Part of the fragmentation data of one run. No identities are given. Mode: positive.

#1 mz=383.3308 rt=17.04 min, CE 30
| m/z | I(rel) |
| :--- | :--- |
| 383.3288 | 100 |
| 123.0803 | 20 |
| 137.0579 | 19 |
| 225.7527 | 19 |
| 102.1155 | 18 |
| 255.0243 | 16 |

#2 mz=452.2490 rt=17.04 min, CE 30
| m/z | I(rel) |
| :--- | :--- |
| 369.3560 | 100 |
| 133.0861 | 83 |
| 89.0594 | 82 |
| 239.1485 | 56 |
| 286.8619 | 49 |
| 254.8138 | 45 |
| 436.5071 | 43 |
| 58.9668 | 40 |

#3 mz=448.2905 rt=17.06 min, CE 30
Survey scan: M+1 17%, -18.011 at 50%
| m/z | I(rel) |
| :--- | :--- |
| 88.1117 | 100 |
| 64.2158 | 15 |
| 113.0597 | 15 |
| 169.4558 | 12 |
| 384.2052 | 12 |
| 68.3906 | 12 |
| 62.5488 | 11 |

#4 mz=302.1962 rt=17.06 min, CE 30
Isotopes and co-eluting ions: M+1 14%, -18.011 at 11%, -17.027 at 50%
| m/z | I(rel) |
| :--- | :--- |
| 50.5075 | 100 |
| 57.0770 | 94 |
| 106.3022 | 93 |
| 123.0800 | 91 |

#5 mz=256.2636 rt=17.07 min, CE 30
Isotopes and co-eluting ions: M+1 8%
| m/z | I(rel) |
| :--- | :--- |
| 256.2637 | 100 |
| 194.0094 | 19 |
| 221.8928 | 17 |

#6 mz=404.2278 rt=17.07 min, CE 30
| m/z | I(rel) |
| :--- | :--- |
| 88.1122 | 100 |
| 59.0603 | 35 |
| 112.8331 | 24 |
| 92.4000 | 24 |
| 74.8652 | 23 |
| 248.1373 | 21 |
| 62.2198 | 21 |
| 71.5252 | 21 |

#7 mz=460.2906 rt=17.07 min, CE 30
| m/z | I(rel) |
| :--- | :--- |
| 119.0855 | 100 |
| 88.1121 | 94 |
| 159.0653 | 91 |
| 383.3142 | 72 |
| 59.0603 | 58 |
| 102.1278 | 53 |
| 347.3648 | 25 |

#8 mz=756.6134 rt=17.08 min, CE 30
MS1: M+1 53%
| m/z | I(rel) |
| :--- | :--- |
| 365.3061 | 100 |
| 353.3050 | 85 |
| 713.5371 | 42 |
| 670.8257 | 40 |
| 281.7198 | 38 |

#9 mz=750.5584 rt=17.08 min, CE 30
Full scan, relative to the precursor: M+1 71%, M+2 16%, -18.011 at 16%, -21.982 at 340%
| m/z | I(rel) |
| :--- | :--- |
| 88.1120 | 100 |
| 152.0405 | 3 |
| 423.1378 | 3 |
| 233.1394 | 3 |
| 172.1322 | 3 |
| 317.9246 | 3 |
| 168.0973 | 2 |

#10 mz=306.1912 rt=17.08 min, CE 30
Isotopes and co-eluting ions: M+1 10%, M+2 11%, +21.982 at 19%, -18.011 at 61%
| m/z | I(rel) |
| :--- | :--- |
| 62.1836 | 100 |
| 283.4845 | 95 |
| 91.3401 | 85 |
| 186.3188 | 84 |
| 75.5690 | 82 |
| 267.7067 | 77 |
| 267.7938 | 72 |
| 112.3798 | 68 |

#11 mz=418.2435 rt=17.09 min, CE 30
| m/z | I(rel) |
| :--- | :--- |
| 88.1119 | 100 |
| 74.0964 | 53 |
| 151.4662 | 46 |
| 271.6352 | 43 |
| 97.0645 | 42 |
| 88.8549 | 41 |
| 128.1754 | 41 |
| 189.5079 | 37 |
| 50.3741 | 36 |

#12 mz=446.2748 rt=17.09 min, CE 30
| m/z | I(rel) |
| :--- | :--- |
| 88.1119 | 100 |
| 123.6917 | 33 |
| 281.7106 | 32 |
| 90.9610 | 28 |
| 256.4147 | 27 |
| 143.3389 | 27 |
| 115.5734 | 27 |

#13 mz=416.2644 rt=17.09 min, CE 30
| m/z | I(rel) |
| :--- | :--- |
| 88.1120 | 100 |
| 59.0604 | 41 |
| 277.0679 | 31 |
| 102.1279 | 31 |
| 242.7740 | 30 |
| 119.0857 | 29 |
| 221.1064 | 29 |
| 98.9454 | 25 |

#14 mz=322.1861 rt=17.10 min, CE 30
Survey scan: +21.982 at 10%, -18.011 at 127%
| m/z | I(rel) |
| :--- | :--- |
| 93.2871 | 100 |
| 187.4920 | 90 |

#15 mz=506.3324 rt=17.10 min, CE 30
| m/z | I(rel) |
| :--- | :--- |
| 88.1119 | 100 |
| 485.8561 | 26 |
| 59.0603 | 25 |
| 323.0000 | 20 |

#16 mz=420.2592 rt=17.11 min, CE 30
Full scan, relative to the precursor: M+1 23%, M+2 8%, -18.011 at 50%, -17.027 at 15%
| m/z | I(rel) |
| :--- | :--- |
| 59.0603 | 100 |
| 88.1119 | 96 |
| 102.1271 | 86 |
| 99.0438 | 52 |

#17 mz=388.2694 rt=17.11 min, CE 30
| m/z | I(rel) |
| :--- | :--- |
| 88.1119 | 100 |
| 59.0602 | 14 |
| 102.8695 | 11 |
| 236.8004 | 11 |

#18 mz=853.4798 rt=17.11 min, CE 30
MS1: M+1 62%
| m/z | I(rel) |
| :--- | :--- |
| 119.0853 | 100 |
| 184.0742 | 16 |
| 375.1732 | 11 |
| 133.0658 | 11 |
| 797.4128 | 9 |
| 332.8842 | 9 |
| 261.1158 | 8 |
| 425.1922 | 8 |
| 369.9749 | 7 |
| 319.1116 | 7 |
| 426.3866 | 7 |
| 150.8757 | 7 |
| 439.4005 | 7 |

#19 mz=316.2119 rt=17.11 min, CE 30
| m/z | I(rel) |
| :--- | :--- |
| 88.1123 | 100 |
| 316.2077 | 90 |
| 162.1944 | 72 |
| 126.9249 | 62 |
| 103.9329 | 61 |
| 187.2338 | 60 |
| 257.0817 | 60 |

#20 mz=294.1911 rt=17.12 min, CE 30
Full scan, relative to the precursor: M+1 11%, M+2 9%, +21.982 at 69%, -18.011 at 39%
| m/z | I(rel) |
| :--- | :--- |
| 247.7962 | 100 |
| 230.4321 | 94 |
| 68.3365 | 93 |
| 81.1512 | 91 |
| 143.5251 | 91 |
| 110.9131 | 90 |
| 268.8515 | 89 |
| 74.6621 | 82 |
| 225.6411 | 75 |

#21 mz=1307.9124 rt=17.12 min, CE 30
| m/z | I(rel) |
| :--- | :--- |
| 1271.9344 | 100 |
| 166.1586 | 67 |
| 340.3192 | 37 |
| 1075.8132 | 29 |
| 372.7830 | 27 |
| 506.4918 | 27 |

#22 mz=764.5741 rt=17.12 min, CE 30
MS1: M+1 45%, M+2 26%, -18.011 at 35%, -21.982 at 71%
| m/z | I(rel) |
| :--- | :--- |
| 102.1275 | 100 |
| 184.0739 | 6 |
| 717.1265 | 4 |
| 240.2890 | 4 |
| 99.0807 | 4 |
| 89.1089 | 4 |

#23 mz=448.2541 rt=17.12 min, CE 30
| m/z | I(rel) |
| :--- | :--- |
| 88.1120 | 100 |
| 59.0604 | 18 |
| 99.0440 | 14 |
| 407.6520 | 10 |

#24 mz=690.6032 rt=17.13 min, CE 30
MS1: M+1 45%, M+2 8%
| m/z | I(rel) |
| :--- | :--- |
| 184.0738 | 100 |
| 516.9418 | 79 |
| 88.1125 | 78 |
| 536.8399 | 68 |

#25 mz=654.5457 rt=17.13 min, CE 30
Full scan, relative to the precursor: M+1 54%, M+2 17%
| m/z | I(rel) |
| :--- | :--- |
| 88.1123 | 100 |
| 382.1619 | 86 |
| 565.1978 | 86 |
| 167.1255 | 82 |
| 125.1079 | 77 |

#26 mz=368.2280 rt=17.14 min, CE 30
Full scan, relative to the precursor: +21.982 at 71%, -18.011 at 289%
| m/z | I(rel) |
| :--- | :--- |
| 115.6757 | 100 |
| 53.0123 | 90 |
| 87.8424 | 76 |
| 172.8413 | 75 |
| 126.8922 | 69 |
| 62.6171 | 69 |
| 89.5180 | 68 |

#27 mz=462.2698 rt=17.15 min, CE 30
| m/z | I(rel) |
| :--- | :--- |
| 88.1119 | 100 |
| 102.1276 | 59 |
| 325.6935 | 17 |
| 59.0605 | 17 |

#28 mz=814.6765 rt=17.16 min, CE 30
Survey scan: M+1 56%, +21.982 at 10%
| m/z | I(rel) |
| :--- | :--- |
| 250.2528 | 100 |
| 184.0731 | 94 |
| 251.2560 | 49 |
| 617.6050 | 29 |
| 238.2519 | 20 |
| 239.2558 | 10 |
| 635.6162 | 10 |
| 619.6208 | 8 |
| 605.6096 | 8 |
| 268.2642 | 7 |
| 269.2690 | 6 |
| 616.6036 | 5 |
| 86.0965 | 4 |
| 618.6130 | 4 |

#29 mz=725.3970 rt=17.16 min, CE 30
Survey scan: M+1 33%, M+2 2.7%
| m/z | I(rel) |
| :--- | :--- |
| 102.1276 | 100 |
| 123.1166 | 21 |
| 219.1208 | 15 |
| 195.8610 | 13 |

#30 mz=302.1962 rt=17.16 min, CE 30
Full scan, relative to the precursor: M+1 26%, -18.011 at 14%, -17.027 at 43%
| m/z | I(rel) |
| :--- | :--- |
| 77.9121 | 100 |
| 55.5710 | 98 |
| 247.6680 | 95 |
| 72.6780 | 94 |
| 148.7407 | 90 |
| 201.1657 | 87 |

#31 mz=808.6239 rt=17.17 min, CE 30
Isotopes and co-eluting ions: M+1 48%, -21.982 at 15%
| m/z | I(rel) |
| :--- | :--- |
| 184.0729 | 100 |
| 121.1017 | 23 |
| 115.0053 | 21 |
| 103.2118 | 20 |
| 141.3942 | 20 |
| 200.7106 | 20 |
| 212.5758 | 19 |

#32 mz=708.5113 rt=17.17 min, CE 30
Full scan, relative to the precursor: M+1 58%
| m/z | I(rel) |
| :--- | :--- |
| 495.2672 | 100 |
| 607.3967 | 65 |
| 551.3312 | 62 |
| 663.4523 | 27 |
| 646.3626 | 17 |
| 394.8737 | 16 |
| 484.4147 | 16 |
| 219.7685 | 15 |

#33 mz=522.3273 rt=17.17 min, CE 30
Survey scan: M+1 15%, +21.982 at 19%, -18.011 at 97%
| m/z | I(rel) |
| :--- | :--- |
| 88.1116 | 100 |
| 99.0439 | 47 |
| 130.9594 | 44 |
| 158.9030 | 40 |
| 120.9743 | 38 |
| 290.1815 | 35 |
| 165.0294 | 35 |
| 189.1484 | 34 |

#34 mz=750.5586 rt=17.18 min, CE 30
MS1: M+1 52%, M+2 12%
| m/z | I(rel) |
| :--- | :--- |
| 88.1120 | 100 |
| 609.5788 | 3 |
| 365.6839 | 3 |

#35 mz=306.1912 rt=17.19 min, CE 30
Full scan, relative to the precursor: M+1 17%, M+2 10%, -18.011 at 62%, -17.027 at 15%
| m/z | I(rel) |
| :--- | :--- |
| 113.0600 | 100 |
| 189.2397 | 66 |
| 94.0928 | 64 |
| 107.1031 | 62 |

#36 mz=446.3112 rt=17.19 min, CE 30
| m/z | I(rel) |
| :--- | :--- |
| 88.1119 | 100 |
| 102.1278 | 44 |
| 59.0603 | 41 |
| 179.0598 | 25 |

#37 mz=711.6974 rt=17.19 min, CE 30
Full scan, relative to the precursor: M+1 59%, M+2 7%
| m/z | I(rel) |
| :--- | :--- |
| 88.1119 | 100 |
| 82.0144 | 2 |
| 159.0767 | 2 |
| 131.6020 | 2 |

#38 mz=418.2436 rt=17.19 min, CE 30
| m/z | I(rel) |
| :--- | :--- |
| 88.1122 | 100 |
| 59.0604 | 38 |
| 97.0646 | 31 |
| 223.2154 | 28 |
| 87.9401 | 26 |
| 263.1627 | 25 |

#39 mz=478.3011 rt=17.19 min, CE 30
| m/z | I(rel) |
| :--- | :--- |
| 88.1119 | 100 |
| 59.0603 | 6 |
| 99.0447 | 5 |
| 70.9807 | 4 |

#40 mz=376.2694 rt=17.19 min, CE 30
| m/z | I(rel) |
| :--- | :--- |
| 88.1119 | 100 |
| 59.0603 | 47 |
| 99.0445 | 38 |
| 120.0306 | 37 |
| 196.1801 | 33 |
| 311.7237 | 32 |
| 122.0718 | 30 |

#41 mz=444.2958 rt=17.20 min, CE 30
| m/z | I(rel) |
| :--- | :--- |
| 102.1279 | 100 |
| 88.1120 | 91 |
| 124.1036 | 77 |
| 352.6989 | 65 |
| 99.9961 | 55 |

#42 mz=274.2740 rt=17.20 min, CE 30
| m/z | I(rel) |
| :--- | :--- |
| 274.2738 | 100 |
| 101.0597 | 18 |
| 239.1275 | 18 |
| 193.1216 | 14 |
| 151.0411 | 12 |
| 144.0471 | 11 |

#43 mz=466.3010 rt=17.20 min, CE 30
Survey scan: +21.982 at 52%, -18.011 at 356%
| m/z | I(rel) |
| :--- | :--- |
| 320.0595 | 100 |
| 66.0581 | 93 |
| 336.0071 | 92 |
| 293.1586 | 89 |

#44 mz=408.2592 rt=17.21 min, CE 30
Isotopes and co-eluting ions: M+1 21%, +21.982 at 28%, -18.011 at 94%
| m/z | I(rel) |
| :--- | :--- |
| 97.0649 | 100 |
| 60.4165 | 76 |
| 295.2227 | 74 |
| 121.6235 | 66 |
| 70.0131 | 56 |

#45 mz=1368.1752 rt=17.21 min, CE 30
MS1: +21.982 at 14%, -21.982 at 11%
| m/z | I(rel) |
| :--- | :--- |
| 339.2893 | 100 |
| 353.3046 | 32 |
| 406.3085 | 18 |
| 392.2957 | 9 |
| 163.8252 | 6 |
| 547.2207 | 6 |
| 622.3613 | 5 |

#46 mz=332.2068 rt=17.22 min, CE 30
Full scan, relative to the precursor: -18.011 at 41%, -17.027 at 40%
| m/z | I(rel) |
| :--- | :--- |
| 111.1138 | 100 |
| 169.0857 | 98 |
| 258.7912 | 98 |
| 135.2020 | 96 |
| 79.1828 | 93 |
| 94.3319 | 88 |
| 142.4086 | 78 |

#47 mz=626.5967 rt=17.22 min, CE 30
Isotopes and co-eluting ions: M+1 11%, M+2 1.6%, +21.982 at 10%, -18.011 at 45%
| m/z | I(rel) |
| :--- | :--- |
| 609.6004 | 100 |
| 251.2572 | 69 |
| 250.2526 | 58 |
| 268.2625 | 34 |
| 286.2737 | 32 |
| 269.2664 | 32 |
| 252.2609 | 25 |
| 591.5859 | 22 |
| 287.2763 | 18 |
| 304.2840 | 14 |
| 238.2529 | 12 |
| 239.2565 | 12 |
| 608.5970 | 11 |
| 340.3564 | 9 |

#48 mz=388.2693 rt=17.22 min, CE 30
| m/z | I(rel) |
| :--- | :--- |
| 88.1120 | 100 |
| 52.2178 | 26 |
| 64.2849 | 24 |
| 86.7959 | 23 |
| 333.1704 | 23 |
| 145.6625 | 22 |

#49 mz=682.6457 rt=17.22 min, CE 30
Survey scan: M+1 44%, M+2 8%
| m/z | I(rel) |
| :--- | :--- |
| 88.1119 | 100 |
| 250.2532 | 35 |
| 286.6778 | 22 |
| 226.4727 | 22 |
| 178.5386 | 21 |
| 128.4556 | 21 |
| 130.5254 | 19 |

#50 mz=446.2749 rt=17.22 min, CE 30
| m/z | I(rel) |
| :--- | :--- |
| 88.1121 | 100 |
| 166.1668 | 39 |
| 64.0667 | 38 |
| 85.8972 | 36 |
| 91.0732 | 35 |
| 329.6862 | 34 |
| 137.9235 | 31 |

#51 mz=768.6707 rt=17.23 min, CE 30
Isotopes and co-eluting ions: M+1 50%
| m/z | I(rel) |
| :--- | :--- |
| 113.0594 | 100 |
| 164.0092 | 83 |
| 120.9659 | 67 |
| 725.5417 | 58 |
| 83.0490 | 57 |
| 308.1127 | 51 |
| 160.8164 | 50 |

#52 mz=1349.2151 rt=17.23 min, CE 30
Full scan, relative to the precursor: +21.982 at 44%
| m/z | I(rel) |
| :--- | :--- |
| 250.2531 | 100 |
| 606.5840 | 29 |
| 588.5721 | 28 |
| 238.2526 | 27 |
| 268.2646 | 13 |
| 576.5696 | 11 |
| 617.9689 | 11 |
| 754.4645 | 10 |
| 366.9281 | 9 |

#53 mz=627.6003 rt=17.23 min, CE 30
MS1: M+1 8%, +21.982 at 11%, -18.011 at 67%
| m/z | I(rel) |
| :--- | :--- |
| 609.6013 | 100 |
| 251.2567 | 76 |
| 250.2524 | 72 |
| 268.2637 | 38 |
| 252.2608 | 37 |
| 591.5837 | 32 |
| 269.2666 | 31 |
| 286.2745 | 29 |
| 287.2777 | 19 |
| 238.2524 | 19 |
| 304.2834 | 15 |
| 239.2565 | 15 |
| 608.5990 | 12 |
| 240.2607 | 12 |

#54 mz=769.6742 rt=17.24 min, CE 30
| m/z | I(rel) |
| :--- | :--- |
| 709.5751 | 100 |
| 113.0593 | 60 |
| 184.0735 | 36 |
| 365.3047 | 32 |

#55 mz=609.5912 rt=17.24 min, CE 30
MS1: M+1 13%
| m/z | I(rel) |
| :--- | :--- |
| 251.2563 | 100 |
| 250.2527 | 63 |
| 252.2595 | 62 |
| 239.2555 | 25 |
| 269.2661 | 14 |
| 240.2590 | 13 |
| 238.2513 | 13 |
| 609.5981 | 12 |
| 591.5841 | 12 |
| 270.2697 | 12 |
| 253.2643 | 10 |
| 268.2640 | 9 |
| 579.5818 | 4 |
| 121.1011 | 4 |

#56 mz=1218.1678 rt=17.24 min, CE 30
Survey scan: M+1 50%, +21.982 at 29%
| m/z | I(rel) |
| :--- | :--- |
| 250.2540 | 100 |
| 236.2401 | 49 |
| 624.4662 | 40 |
| 208.0354 | 35 |
| 373.2007 | 34 |

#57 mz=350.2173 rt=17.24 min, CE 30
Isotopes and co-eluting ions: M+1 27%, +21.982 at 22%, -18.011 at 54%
| m/z | I(rel) |
| :--- | :--- |
| 87.2893 | 100 |
| 70.7675 | 84 |
| 127.5622 | 82 |
| 92.7015 | 80 |
| 163.7311 | 80 |
| 58.8221 | 79 |

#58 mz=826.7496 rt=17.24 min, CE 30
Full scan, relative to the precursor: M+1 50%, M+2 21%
| m/z | I(rel) |
| :--- | :--- |
| 102.1275 | 100 |
| 184.0735 | 36 |
| 146.9816 | 12 |
| 156.1646 | 9 |
| 502.0689 | 9 |
| 107.1377 | 8 |
| 203.2514 | 8 |
| 230.0345 | 8 |

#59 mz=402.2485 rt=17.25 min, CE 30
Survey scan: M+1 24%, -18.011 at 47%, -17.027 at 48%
| m/z | I(rel) |
| :--- | :--- |
| 88.1119 | 100 |
| 102.1272 | 35 |
| 82.9664 | 31 |
| 347.9240 | 30 |
| 124.1189 | 29 |
| 123.0799 | 27 |

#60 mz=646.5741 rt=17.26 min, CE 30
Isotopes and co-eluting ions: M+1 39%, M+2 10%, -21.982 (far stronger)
| m/z | I(rel) |
| :--- | :--- |
| 646.5739 | 100 |
| 646.8577 | 1 |
| 646.2892 | 1 |
| 646.7999 | 1 |
| 646.3470 | 1 |

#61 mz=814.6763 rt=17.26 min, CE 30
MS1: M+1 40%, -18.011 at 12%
| m/z | I(rel) |
| :--- | :--- |
| 184.0732 | 100 |
| 250.2527 | 78 |
| 88.1119 | 41 |
| 673.6021 | 18 |
| 616.6075 | 15 |
| 89.1155 | 12 |
| 238.2545 | 11 |
| 268.2668 | 11 |
| 255.8118 | 8 |
| 752.3979 | 8 |
| 791.2797 | 8 |
| 735.0862 | 7 |
| 180.8651 | 6 |

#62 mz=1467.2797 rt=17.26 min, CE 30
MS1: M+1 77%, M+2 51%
| m/z | I(rel) |
| :--- | :--- |
| 184.0740 | 100 |
| 983.0861 | 53 |
| 894.5300 | 51 |
| 920.4967 | 48 |

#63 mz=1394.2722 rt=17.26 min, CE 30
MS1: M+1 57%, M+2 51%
| m/z | I(rel) |
| :--- | :--- |
| 159.3639 | 100 |
| 646.3069 | 100 |
| 695.0364 | 94 |
| 180.6896 | 91 |

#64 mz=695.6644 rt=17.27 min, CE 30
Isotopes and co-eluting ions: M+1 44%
| m/z | I(rel) |
| :--- | :--- |
| 230.6359 | 100 |
| 250.2520 | 92 |
| 215.1575 | 91 |
| 381.4719 | 84 |

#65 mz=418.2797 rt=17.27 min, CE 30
| m/z | I(rel) |
| :--- | :--- |
| 88.1119 | 100 |
| 249.1423 | 42 |
| 161.0087 | 35 |
| 89.8984 | 34 |
| 104.8988 | 33 |

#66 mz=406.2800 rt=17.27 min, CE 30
| m/z | I(rel) |
| :--- | :--- |
| 88.1118 | 100 |
| 273.8875 | 65 |
| 55.0578 | 65 |
| 358.6645 | 60 |
| 370.3774 | 59 |
| 218.1452 | 59 |

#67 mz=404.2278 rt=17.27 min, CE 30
| m/z | I(rel) |
| :--- | :--- |
| 88.1115 | 100 |
| 59.0604 | 23 |
| 108.5763 | 23 |
| 128.7442 | 22 |
| 53.5511 | 22 |
| 74.0963 | 22 |
| 137.5660 | 21 |

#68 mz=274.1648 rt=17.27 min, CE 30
| m/z | I(rel) |
| :--- | :--- |
| 239.1274 | 100 |
| 70.2351 | 68 |
| 98.3893 | 66 |
| 78.3004 | 63 |

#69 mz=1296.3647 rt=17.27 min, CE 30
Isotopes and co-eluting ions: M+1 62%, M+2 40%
| m/z | I(rel) |
| :--- | :--- |
| 355.0702 | 100 |
| 359.0298 | 77 |
| 429.0954 | 48 |
| 285.0125 | 43 |
| 424.8188 | 41 |
| 1260.8014 | 39 |

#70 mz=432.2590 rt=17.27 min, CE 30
| m/z | I(rel) |
| :--- | :--- |
| 88.1119 | 100 |
| 59.0604 | 22 |
| 102.1277 | 21 |
| 75.6121 | 16 |
| 104.5505 | 16 |
| 106.6681 | 15 |
| 83.3403 | 15 |
| 85.2984 | 14 |

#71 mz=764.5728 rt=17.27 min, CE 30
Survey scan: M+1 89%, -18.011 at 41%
| m/z | I(rel) |
| :--- | :--- |
| 102.1274 | 100 |
| 517.2534 | 8 |
| 590.7230 | 7 |
| 655.7206 | 7 |
| 143.9404 | 7 |

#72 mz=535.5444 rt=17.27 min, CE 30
| m/z | I(rel) |
| :--- | :--- |
| 59.0604 | 100 |
| 189.7962 | 39 |
| 227.2578 | 39 |
| 147.8730 | 37 |
| 64.9865 | 36 |
| 169.0163 | 34 |

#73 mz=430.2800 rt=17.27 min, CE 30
| m/z | I(rel) |
| :--- | :--- |
| 88.1120 | 100 |
| 132.7666 | 29 |
| 77.5802 | 24 |
| 134.0971 | 23 |
| 194.4867 | 23 |
| 59.0508 | 23 |
| 84.1916 | 22 |

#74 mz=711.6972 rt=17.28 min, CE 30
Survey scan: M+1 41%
| m/z | I(rel) |
| :--- | :--- |
| 88.1119 | 100 |
| 175.3055 | 6 |
| 157.1210 | 6 |
| 401.4221 | 6 |

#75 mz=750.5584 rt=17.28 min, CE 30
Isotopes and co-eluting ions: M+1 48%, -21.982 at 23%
| m/z | I(rel) |
| :--- | :--- |
| 88.1119 | 100 |
| 349.0202 | 4 |
| 83.9963 | 3 |
| 253.3043 | 3 |
| 623.9670 | 3 |

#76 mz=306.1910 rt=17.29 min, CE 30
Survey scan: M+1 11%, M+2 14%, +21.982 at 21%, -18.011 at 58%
| m/z | I(rel) |
| :--- | :--- |
| 58.7949 | 100 |
| 93.8459 | 84 |
| 55.0240 | 80 |
| 66.1877 | 79 |
| 58.4099 | 79 |
| 60.0939 | 76 |
| 106.3146 | 74 |

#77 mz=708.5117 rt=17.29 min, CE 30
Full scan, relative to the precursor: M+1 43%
| m/z | I(rel) |
| :--- | :--- |
| 551.3303 | 100 |
| 495.2654 | 91 |
| 607.3909 | 81 |
| 663.4571 | 37 |
| 439.2059 | 13 |
| 467.0563 | 10 |
| 101.1220 | 9 |
| 115.8758 | 8 |

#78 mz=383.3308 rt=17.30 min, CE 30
| m/z | I(rel) |
| :--- | :--- |
| 383.3321 | 100 |
| 88.1123 | 19 |
| 181.8204 | 19 |
| 112.8937 | 16 |

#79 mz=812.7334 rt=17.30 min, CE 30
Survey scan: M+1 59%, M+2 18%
| m/z | I(rel) |
| :--- | :--- |
| 250.2531 | 100 |
| 184.0733 | 46 |
| 616.6002 | 27 |
| 238.2526 | 21 |
| 268.2648 | 12 |
| 604.6053 | 10 |
| 251.2567 | 8 |
| 634.6182 | 8 |
| 88.1119 | 7 |
| 617.9654 | 4 |

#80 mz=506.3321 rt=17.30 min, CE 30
| m/z | I(rel) |
| :--- | :--- |
| 88.1118 | 100 |
| 99.0433 | 22 |
| 146.1943 | 19 |
| 496.7979 | 19 |

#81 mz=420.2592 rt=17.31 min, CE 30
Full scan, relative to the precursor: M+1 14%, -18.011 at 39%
| m/z | I(rel) |
| :--- | :--- |
| 88.1121 | 100 |
| 50.0362 | 70 |
| 105.0778 | 67 |
| 74.9839 | 63 |
| 113.0608 | 59 |

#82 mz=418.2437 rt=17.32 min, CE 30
| m/z | I(rel) |
| :--- | :--- |
| 88.1122 | 100 |
| 221.0177 | 36 |
| 408.4366 | 32 |
| 119.1575 | 31 |
| 51.9101 | 29 |

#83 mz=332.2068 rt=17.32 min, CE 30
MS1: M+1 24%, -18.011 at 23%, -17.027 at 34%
| m/z | I(rel) |
| :--- | :--- |
| 88.1117 | 100 |
| 148.3581 | 50 |

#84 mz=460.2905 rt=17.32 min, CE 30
| m/z | I(rel) |
| :--- | :--- |
| 159.0649 | 100 |
| 383.3140 | 83 |
| 88.1119 | 81 |
| 119.0855 | 54 |
| 102.1278 | 47 |
| 59.0601 | 34 |
| 259.3279 | 28 |

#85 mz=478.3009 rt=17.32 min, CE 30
| m/z | I(rel) |
| :--- | :--- |
| 88.1119 | 100 |
| 59.0602 | 5 |
| 429.0378 | 4 |
| 264.2056 | 4 |

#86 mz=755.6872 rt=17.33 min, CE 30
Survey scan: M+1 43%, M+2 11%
| m/z | I(rel) |
| :--- | :--- |
| 251.1718 | 100 |
| 199.7383 | 93 |
| 87.0342 | 93 |
| 111.7799 | 93 |

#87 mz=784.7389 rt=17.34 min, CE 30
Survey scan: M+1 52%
| m/z | I(rel) |
| :--- | :--- |
| 88.1120 | 100 |
| 184.0733 | 9 |
| 681.7313 | 2 |
| 643.6413 | 2 |

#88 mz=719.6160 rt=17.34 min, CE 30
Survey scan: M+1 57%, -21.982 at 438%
| m/z | I(rel) |
| :--- | :--- |
| 719.6154 | 100 |
| 79.9577 | 6 |
| 659.5955 | 4 |
| 80.0693 | 1 |

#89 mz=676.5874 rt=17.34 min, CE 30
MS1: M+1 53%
| m/z | I(rel) |
| :--- | :--- |
| 184.0733 | 100 |
| 88.1120 | 98 |
| 613.2859 | 75 |
| 353.3033 | 74 |
| 95.0857 | 64 |
| 174.1283 | 63 |

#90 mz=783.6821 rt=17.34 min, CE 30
| m/z | I(rel) |
| :--- | :--- |
| 88.1119 | 100 |
| 184.0730 | 29 |
| 137.0762 | 5 |
| 337.2608 | 5 |
| 354.0469 | 4 |

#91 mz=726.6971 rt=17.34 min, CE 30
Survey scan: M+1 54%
| m/z | I(rel) |
| :--- | :--- |
| 303.8992 | 100 |
| 81.9559 | 90 |
| 145.8376 | 89 |
| 281.2085 | 76 |

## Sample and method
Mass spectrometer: Thermo Orbitrap ID-X Tribrid
Run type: pooled QC
Method: positive mode lipidomics, C18
Sample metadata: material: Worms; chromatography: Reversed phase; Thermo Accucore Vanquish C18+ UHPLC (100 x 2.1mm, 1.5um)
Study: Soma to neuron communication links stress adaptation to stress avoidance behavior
